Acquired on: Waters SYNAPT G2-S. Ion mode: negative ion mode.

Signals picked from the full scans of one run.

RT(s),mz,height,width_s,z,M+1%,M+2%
684,728.413,9.4e2,11,-,-,-
684,622.372,8.8e2,9,-,-,-
684,605.368,8.3e2,10,-,-,-
684,852.470,8.2e2,14,-,-,-
684,834.562,8.1e2,26,-,-,-
684,825.543,7.7e2,26,-,-,-
684,848.517,7.2e2,9,-,-,-
684,810.491,7.1e2,30,-,-,-
684,837.537,6.7e2,6,-,-,-
684,840.534,5.9e2,6,-,-,-
684,801.471,4.9e2,16,-,-,-
684,903.550,4.7e2,9,-,-,-
685,800.548,9.7e2,18,-,-,-
685,841.459,7.5e2,8,-,-,-
685,251.085,5.6e2,17,-,-,-
685,716.413,5.3e2,29,-,-,-
685,877.507,5.3e2,15,-,-,-
686,358.241,6.2e2,7,-,-,-
687,826.556,1.8e3,20,-,-,-
688,902.522,5.5e2,6,-,-,-
689,700.416,1.2e3,8,1,52,-
689,864.456,1.0e3,9,-,-,-
689,830.512,8.9e2,42,-,-,-
689,808.471,5.9e2,8,-,-,-
689,768.442,5.5e2,7,-,-,-
689,805.523,4.9e2,7,-,-,-
690,720.494,3.1e3,22,-,-,-
690,795.533,2.9e3,28,1,23,-
690,721.495,2.6e3,7,-,-,-
690,726.540,2.4e3,9,1,48,-
690,696.494,1.3e3,10,-,-,-
690,850.554,1.3e3,32,1,66,-
690,255.233,1.2e3,12,-,-,-
690,812.510,1.0e3,9,-,-,-
690,827.488,1.0e3,7,-,-,-
690,759.501,7.6e2,34,-,-,-
690,628.542,7.4e2,11,-,-,-
690,786.553,7.3e2,16,-,-,-
690,221.085,7.3e2,19,-,-,-
690,820.580,6.7e2,13,-,-,-
